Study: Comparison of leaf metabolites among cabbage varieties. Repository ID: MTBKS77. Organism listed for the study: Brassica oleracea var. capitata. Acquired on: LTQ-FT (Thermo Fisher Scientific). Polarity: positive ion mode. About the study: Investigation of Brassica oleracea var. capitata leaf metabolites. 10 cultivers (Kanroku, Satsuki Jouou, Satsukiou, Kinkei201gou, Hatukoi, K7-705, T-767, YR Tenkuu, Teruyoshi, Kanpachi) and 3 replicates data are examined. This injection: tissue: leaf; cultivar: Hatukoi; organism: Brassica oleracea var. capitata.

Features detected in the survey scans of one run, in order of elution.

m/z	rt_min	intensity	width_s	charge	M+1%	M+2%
876.259	18.52	4.2e4	8	-	-	-
309.997	18.52	1.2e4	82	-	-	-
388.254	18.58	3.1e4	7	-	-	-
224.185	18.58	1.8e4	38	-	-	-
700.249	18.61	3.5e4	10	-	-	-
513.131	18.61	3.4e4	5	-	-	-
479.077	18.61	3.1e4	5	-	-	-
400.124	18.61	3.0e4	5	-	-	-
377.046	18.61	7.6e3	49	-	-	-
683.254	18.63	2.2e4	7	-	-	-
387.128	18.63	1.8e4	13	-	-	-
199.029	18.63	1.2e4	22	-	-	-
198.185	18.63	1.2e4	28	-	-	-
877.194	18.66	4.1e4	8	-	-	-
1087.353	18.66	2.5e4	8	-	-	-
399.118	18.71	6.2e4	13	-	-	-
513.132	18.71	5.2e4	9	-	-	-
496.089	18.71	3.8e4	13	1	19	-
496.119	18.71	1.2e4	11	-	-	-
142.097	18.71	1.0e4	19	-	-	-
640.286	18.71	9.6e3	12	-	-	-
239.212	18.71	9.2e3	17	-	-	-
521.201	18.74	2.6e4	11	-	-	-
556.238	18.74	2.1e4	9	-	-	-
626.278	18.74	7.6e3	22	-	-	-
381.037	18.79	2.2e4	15	-	-	-
391.284	18.79	1.0e4	46	-	-	-
834.910	18.79	8.1e3	21	-	-	-
469.353	18.85	4.7e4	23	-	-	-
457.126	18.89	4.1e4	8	-	-	-
539.629	18.89	1.3e4	30	-	-	-
539.613	18.89	1.1e4	14	-	-	-
269.814	18.89	9.7e3	16	-	-	-
811.877	18.89	8.6e3	67	-	-	-
387.128	18.92	4.6e4	12	-	-	-
359.748	18.92	1.0e4	14	-	-	-
457.113	18.92	7.8e3	8	-	-	-
457.127	18.95	5.7e4	12	-	-	-
369.118	18.95	3.0e4	10	-	-	-
308.000	18.95	1.6e4	31	-	-	-
357.118	18.95	9.3e3	11	-	-	-
369.115	18.95	8.5e3	14	-	-	-
359.743	18.95	8.1e3	16	-	-	-
551.351	18.98	2.5e4	78	-	-	-
382.029	18.98	1.9e4	16	-	-	-
199.029	18.98	1.1e4	23	-	-	-
610.295	18.98	9.8e3	18	-	-	-
328.085	19.03	3.6e4	9	-	-	-
470.165	19.03	2.7e4	9	-	-	-
487.192	19.03	2.3e4	9	-	-	-
224.185	19.06	1.6e4	9	-	-	-
294.264	19.06	1.2e4	26	-	-	-
236.184	19.09	6.1e4	30	-	-	-
874.297	19.09	3.6e4	7	-	-	-
352.150	19.09	9.4e3	7	-	-	-
540.946	19.12	3.5e4	65	3	51	-
249.206	19.12	1.8e4	35	-	-	-
332.164	19.15	2.4e4	9	-	-	-
612.289	19.15	9.6e3	7	-	-	-
378.039	19.18	4.1e4	18	-	-	-
432.280	19.22	3.8e4	9	-	-	-
308.000	19.22	8.9e3	16	-	-	-
570.218	19.27	5.9e4	11	1	35	-
391.284	19.27	1.2e4	26	-	-	-
198.185	19.27	1.1e4	74	-	-	-
235.183	19.30	4.2e4	14	-	-	-
404.151	19.33	4.8e4	10	-	-	-
404.144	19.33	3.9e4	10	-	-	-
266.102	19.33	1.8e4	10	-	-	-
223.460	19.33	1.2e4	14	-	-	-
225.076	19.36	5.4e4	10	-	-	-
538.192	19.36	4.3e4	8	-	-	-
995.401	19.36	3.1e4	10	1	49	-
1003.475	19.36	2.1e4	10	2	141	-
790.236	19.36	1.6e4	8	-	-	-
495.114	19.36	1.4e4	38	-	-	-
404.164	19.36	1.0e4	8	-	-	-
760.266	19.39	4.2e4	10	-	-	-
374.141	19.39	1.5e4	16	-	-	-
1124.598	19.39	8.4e3	16	-	-	-
224.185	19.42	1.7e4	12	-	-	-
493.117	19.42	1.4e4	23	-	-	-
380.037	19.42	1.3e4	54	-	-	-
381.031	19.42	7.9e3	45	-	-	-
387.198	19.46	2.8e4	11	-	-	-
382.029	19.46	1.8e4	35	-	-	-
324.207	19.46	1.1e4	81	-	-	-
199.029	19.51	1.1e4	63	-	-	-
469.353	19.54	5.1e4	32	-	-	-
308.000	19.54	1.4e4	16	-	-	-
266.227	19.54	7.9e3	35	-	-	-
381.035	19.57	2.7e4	59	-	-	-
904.307	19.60	1.8e4	8	-	-	-
531.170	19.60	1.5e4	11	-	-	-
539.616	19.60	1.3e4	12	-	-	-
469.353	19.66	4.8e4	27	-	-	-
294.264	19.66	1.3e4	29	-	-	-
812.418	19.70	1.2e4	52	-	-	-
359.752	19.70	1.0e4	16	-	-	-
540.612	19.74	5.6e4	155	-	-	-
309.997	19.74	1.5e4	60	-	-	-
249.206	19.78	1.6e4	18	-	-	-
930.365	19.78	1.4e4	10	-	-	-
322.092	19.81	3.5e4	8	-	-	-
1082.317	19.81	3.2e4	6	-	-	-
308.000	19.81	1.3e4	22	-	-	-
339.118	19.84	1.7e4	10	-	-	-
382.029	19.87	2.1e4	26	-	-	-
556.105	19.90	3.3e4	9	-	-	-
487.192	19.98	4.9e4	11	-	-	-
470.165	19.98	3.2e4	11	-	-	-
495.113	19.98	1.2e4	33	-	-	-
359.743	19.98	9.4e3	25	-	-	-
1148.758	19.98	7.7e3	14	-	-	-
324.207	20.02	1.1e4	50	-	-	-
612.289	20.05	1.1e4	45	-	-	-
379.043	20.05	9.0e3	17	-	-	-
531.109	20.08	2.7e4	10	-	-	-
726.359	20.08	1.2e4	33	-	-	-
266.232	20.11	3.7e4	9	-	-	-
541.281	20.11	1.3e4	25	-	-	-
551.351	20.15	2.5e4	22	1	22	-
339.107	20.18	2.8e4	10	-	-	-
381.035	20.18	2.7e4	9	-	-	-
387.128	20.18	2.3e4	10	-	-	-
308.000	20.18	1.6e4	34	-	-	-
539.633	20.18	1.3e4	16	-	-	-
551.212	20.23	2.2e4	7	-	-	-
224.185	20.26	1.7e4	41	-	-	-
382.029	20.26	1.5e4	9	-	-	-
239.211	20.26	1.0e4	16	-	-	-
819.415	20.26	8.3e3	51	-	-	-
469.353	20.32	5.0e4	47	-	-	-
249.206	20.32	2.0e4	52	-	-	-
215.850	20.35	8.4e3	29	-	-	-
640.286	20.38	7.6e3	73	-	-	-
386.174	20.42	4.0e4	9	-	-	-
369.118	20.42	2.7e4	7	-	-	-
531.170	20.42	1.6e4	9	-	-	-
772.250	20.42	1.2e4	9	-	-	-
142.097	20.42	1.1e4	20	-	-	-
399.122	20.47	2.6e4	11	-	-	-
496.105	20.47	1.8e4	11	-	-	-
1495.838	20.47	1.4e4	214	-	-	-
932.381	20.47	1.4e4	11	-	-	-
341.126	20.47	1.3e4	9	-	-	-
539.618	20.47	1.1e4	32	-	-	-
251.083	20.50	2.6e4	11	-	-	-
455.108	20.53	3.5e4	8	-	-	-
381.035	20.53	2.7e4	20	-	-	-
541.280	20.56	1.5e4	14	-	-	-
199.029	20.56	1.1e4	46	-	-	-
391.284	20.59	1.0e4	84	-	-	-
1101.736	20.59	8.3e3	23	-	-	-
236.184	20.63	6.2e4	11	-	-	-
812.419	20.63	1.1e4	41	-	-	-
198.185	20.66	1.3e4	25	-	-	-
512.127	20.74	1.5e4	9	-	-	-
495.114	20.77	1.5e4	59	-	-	-
726.359	20.77	1.5e4	16	-	-	-
822.317	20.77	1.0e4	9	-	-	-
418.011	20.77	9.9e3	7	-	-	-
540.603	20.77	9.4e3	18	-	-	-
539.605	20.77	9.3e3	61	-	-	-
269.813	20.77	8.7e3	23	-	-	-
1123.599	20.77	7.7e3	36	-	-	-
382.029	20.80	1.8e4	34	-	-	-
198.185	20.83	1.2e4	12	-	-	-
223.456	20.83	9.0e3	45	-	-	-
1104.706	20.83	8.7e3	48	-	-	-
266.232	20.86	4.4e4	55	-	-	-
249.206	20.86	1.7e4	16	-	-	-
1146.752	20.89	2.8e4	134	-	-	-
610.274	20.89	1.7e4	38	-	-	-
377.046	20.89	8.6e3	34	-	-	-
235.173	20.97	8.3e3	116	-	-	-
551.351	21.00	3.0e4	39	-	-	-
308.112	21.00	1.9e4	7	-	-	-
325.139	21.00	1.3e4	6	-	-	-
540.604	21.00	9.3e3	18	-	-	-
198.185	21.04	1.2e4	38	-	-	-
811.901	21.04	9.4e3	10	-	-	-
381.035	21.07	3.1e4	53	-	-	-
202.089	21.13	4.6e4	10	-	-	-
556.166	21.13	2.1e4	10	-	-	-
294.264	21.13	1.3e4	78	-	-	-
610.296	21.13	1.3e4	14	-	-	-
493.116	21.13	1.2e4	48	-	-	-
819.415	21.13	9.9e3	44	-	-	-
278.045	21.13	8.1e3	12	-	-	-
469.353	21.18	5.3e4	35	-	-	-
199.029	21.24	1.2e4	14	-	-	-
324.207	21.24	1.0e4	20	-	-	-
811.401	21.27	2.4e4	20	-	-	-
539.623	21.27	1.5e4	28	-	-	-
142.097	21.27	1.1e4	22	-	-	-
811.878	21.27	9.7e3	53	-	-	-
737.228	21.30	2.4e4	11	-	-	-
834.407	21.30	9.1e3	20	-	-	-
540.946	21.33	5.8e4	127	-	-	-
503.191	21.33	4.4e4	9	-	-	-
382.029	21.37	1.9e4	13	-	-	-
1147.756	21.41	1.9e4	95	-	-	-
239.212	21.41	8.4e3	39	-	-	-
541.281	21.45	1.8e4	29	-	-	-
540.243	21.48	2.3e4	10	-	-	-
249.206	21.54	1.7e4	31	-	-	-
382.029	21.54	1.7e4	10	-	-	-
224.185	21.54	1.6e4	11	-	-	-
195.087	21.54	9.0e3	16	-	-	-
380.037	21.57	1.3e4	74	-	-	-
223.459	21.61	8.6e3	47	-	-	-
212.118	21.65	2.5e4	10	-	-	-
446.291	21.65	1.8e4	12	-	-	-
224.185	21.69	1.6e4	8	-	-	-
811.903	21.69	1.3e4	32	-	-	-
348.166	21.72	5.3e4	7	-	-	-
142.097	21.72	1.2e4	25	-	-	-
810.453	21.72	1.0e4	83	-	-	-
381.026	21.72	9.4e3	20	-	-	-
269.811	21.75	1.2e4	57	-	-	-
223.456	21.75	8.4e3	14	-	-	-
469.348	21.75	8.3e3	39	-	-	-
308.000	21.78	1.6e4	57	-	-	-
1104.703	21.78	9.3e3	53	-	-	-
1101.734	21.81	8.7e3	32	-	-	-
382.029	21.84	1.9e4	9	-	-	-
495.113	21.84	1.5e4	43	-	-	-
324.207	21.84	1.1e4	45	-	-	-
309.997	21.84	9.7e3	39	-	-	-
249.206	21.89	1.7e4	12	-	-	-
198.185	21.89	1.1e4	27	-	-	-
1141.657	21.89	8.7e3	16	-	-	-
610.296	21.92	1.2e4	22	-	-	-
381.035	21.95	3.1e4	69	-	-	-
1495.846	21.95	1.4e4	71	-	-	-
818.396	21.99	8.3e3	14	-	-	-
610.273	22.02	2.0e4	73	-	-	-
607.264	22.02	1.5e4	132	-	-	-
142.097	22.02	9.8e3	23	-	-	-
266.232	22.05	4.4e4	113	-	-	-
269.810	22.05	9.9e3	22	-	-	-
834.908	22.05	8.9e3	9	-	-	-
640.286	22.05	8.6e3	48	-	-	-
308.000	22.08	1.4e4	23	-	-	-
540.604	22.08	9.1e3	23	-	-	-
1148.759	22.08	7.9e3	20	-	-	-
224.185	22.19	1.6e4	31	-	-	-
249.206	22.19	1.5e4	23	-	-	-
142.097	22.19	1.2e4	22	-	-	-
495.113	22.22	1.2e4	23	-	-	-
811.438	22.22	8.8e3	8	-	-	-
469.362	22.22	8.2e3	25	-	-	-
269.813	22.29	1.0e4	39	-	-	-
612.289	22.32	1.1e4	70	-	-	-
391.284	22.32	1.0e4	52	-	-	-
309.997	22.40	1.0e4	30	-	-	-
810.954	22.43	8.7e3	86	-	-	-
697.233	22.46	3.7e4	8	-	-	-
938.328	22.46	2.2e4	6	-	-	-
726.359	22.46	1.8e4	46	-	-	-
540.946	22.50	4.1e4	35	-	-	-
249.206	22.50	1.9e4	18	-	-	-
308.000	22.50	1.4e4	51	-	-	-
294.264	22.50	9.9e3	66	-	-	-
382.029	22.53	2.4e4	17	-	-	-
324.206	22.53	1.1e4	15	-	-	-
379.034	22.56	1.8e4	195	-	-	-
1102.622	22.56	8.1e3	112	-	-	-
539.618	22.61	1.4e4	29	-	-	-
215.849	22.61	9.8e3	13	-	-	-
469.348	22.64	7.8e3	24	-	-	-
198.185	22.70	1.3e4	49	-	-	-
469.121	22.73	3.7e4	8	-	-	-
498.127	22.73	2.9e4	7	-	-	-
551.853	22.73	1.3e4	27	-	-	-
1495.844	22.73	1.3e4	98	-	-	-
610.305	22.73	9.3e3	38	-	-	-
223.460	22.76	8.8e3	24	-	-	-
772.266	22.81	2.3e4	8	-	-	-
382.029	22.84	1.6e4	19	-	-	-
249.206	22.84	1.6e4	8	-	-	-
324.126	22.87	1.9e4	5	-	-	-
781.329	22.87	1.4e4	9	-	-	-
610.296	22.87	1.2e4	19	-	-	-
224.185	22.90	1.7e4	48	-	-	-
380.037	22.90	1.5e4	38	-	-	-
351.155	22.90	1.1e4	13	-	-	-
306.095	22.92	4.9e4	9	-	-	-
394.113	22.92	2.4e4	7	-	-	-
962.959	22.92	1.2e4	9	-	-	-
142.097	22.92	1.0e4	19	-	-	-
914.317	22.92	9.7e3	15	-	-	-
323.121	22.95	4.7e4	13	1	12	-
306.091	22.95	3.6e4	11	1	22	-
611.187	22.95	3.3e4	7	-	-	-
323.116	22.95	3.1e4	13	1	17	-
411.139	22.95	2.0e4	10	-	-	-
249.206	22.95	1.9e4	22	-	-	-
1123.596	22.98	1.1e4	54	-	-	-
381.035	23.03	2.6e4	21	-	-	-
379.029	23.03	1.1e4	179	-	-	-
320.113	23.06	1.7e4	12	-	-	-
727.259	23.06	1.1e4	14	-	-	-
355.150	23.09	1.3e4	11	-	-	-
266.232	23.21	4.6e4	176	-	-	-
612.208	23.21	3.0e4	155	-	-	-
1147.756	23.21	2.3e4	16	-	-	-
610.211	23.21	2.3e4	28	1	33	-
1119.650	23.21	1.4e4	126	-	-	-
469.339	23.21	9.6e3	22	-	-	-
223.454	23.21	8.1e3	22	-	-	-
1118.764	23.27	1.0e4	56	1	72	-
391.045	23.30	2.1e4	5	-	-	-
380.038	23.30	1.3e4	18	-	-	-
773.289	23.30	7.7e3	9	-	-	-
811.877	23.30	7.7e3	59	-	-	-
772.250	23.33	6.1e4	10	1	32	-
382.029	23.33	2.4e4	32	-	-	-
1188.033	23.33	1.7e4	7	-	-	-
198.185	23.33	1.1e4	14	-	-	-
495.114	23.36	2.0e4	36	-	-	-
834.408	23.36	8.9e3	19	-	-	-
613.211	23.36	8.3e3	56	-	-	-
353.134	23.39	3.3e4	12	-	-	-
493.117	23.39	1.6e4	39	-	-	-
381.035	23.42	2.8e4	19	-	-	-
336.107	23.42	2.4e4	11	-	-	-
540.604	23.42	1.4e4	9	-	-	-
539.612	23.42	1.1e4	23	-	-	-
539.628	23.45	1.5e4	25	-	-	-
308.000	23.45	1.4e4	32	-	-	-
834.909	23.45	9.3e3	12	-	-	-
309.997	23.50	1.2e4	90	-	-	-
324.207	23.50	9.6e3	79	-	-	-
235.184	23.53	1.5e4	10	-	-	-
551.351	23.56	2.6e4	57	-	-	-
224.185	23.56	1.6e4	18	-	-	-
475.181	23.60	3.7e4	7	-	-	-
199.029	23.60	1.2e4	53	-	-	-
381.035	23.63	2.5e4	11	-	-	-
610.305	23.63	7.9e3	94	-	-	-
382.029	23.66	1.9e4	23	-	-	-
249.206	23.66	1.5e4	32	-	-	-
540.593	23.69	7.8e3	56	-	-	-
723.213	23.74	3.7e4	7	-	-	-
198.185	23.74	1.2e4	27	-	-	-
294.264	23.80	1.2e4	25	-	-	-
269.815	23.80	1.1e4	33	-	-	-
611.214	23.80	8.5e3	11	-	-	-
249.206	23.83	1.8e4	18	-	-	-
640.286	23.83	9.4e3	20	-	-	-
812.420	23.87	1.5e4	92	-	-	-
224.185	23.90	1.8e4	21	-	-	-
539.619	23.95	1.5e4	48	-	-	-
269.813	23.95	1.0e4	29	-	-	-
612.289	23.95	9.3e3	13	-	-	-
359.750	23.98	1.3e4	89	-	-	-
378.039	24.01	4.5e4	274	1	16	-
541.281	24.01	2.0e4	52	-	-	-
215.848	24.01	1.0e4	18	-	-	-
1118.764	24.01	9.9e3	43	-	-	-
772.266	24.04	2.8e4	12	-	-	-
531.170	24.08	3.9e4	12	-	-	-
198.185	24.08	1.1e4	15	-	-	-
1495.856	24.08	9.9e3	10	-	-	-
223.458	24.08	7.8e3	22	-	-	-
539.633	24.11	9.7e3	36	-	-	-
381.035	24.14	3.3e4	23	-	-	-
199.029	24.14	1.3e4	13	-	-	-
626.279	24.14	8.5e3	38	-	-	-
376.042	24.19	4.5e4	612	-	-	-
308.000	24.19	1.8e4	31	-	-	-
457.206	24.22	4.7e4	9	-	-	-
551.351	24.22	2.4e4	13	-	-	-
810.938	24.22	1.4e4	131	-	-	-
540.928	24.26	9.0e3	38	-	-	-
903.291	24.29	2.3e4	10	-	-	-
610.273	24.32	1.8e4	16	-	-	-
380.038	24.32	1.6e4	27	-	-	-
224.185	24.32	1.5e4	15	-	-	-
819.416	24.32	1.3e4	8	-	-	-
378.039	24.35	4.7e4	29	-	-	-
142.097	24.35	1.1e4	27	-	-	-
834.408	24.38	9.6e3	29	-	-	-
469.339	24.43	1.0e4	80	-	-	-
269.814	24.46	1.1e4	49	-	-	-
1132.738	24.46	9.0e3	85	1	85	-
501.093	24.49	3.9e4	8	-	-	-
545.943	24.49	9.4e3	52	-	-	-
457.290	24.53	6.1e4	10	-	-	-
540.603	24.53	7.9e3	20	-	-	-
811.919	24.56	3.8e4	253	-	-	-
309.997	24.56	1.6e4	45	-	-	-
539.626	24.62	1.4e4	35	-	-	-
834.908	24.62	8.6e3	31	-	-	-
249.206	24.67	1.5e4	25	-	-	-
469.347	24.70	9.5e3	31	-	-	-
607.264	24.73	1.5e4	43	1	47	-
381.035	24.77	2.4e4	25	-	-	-
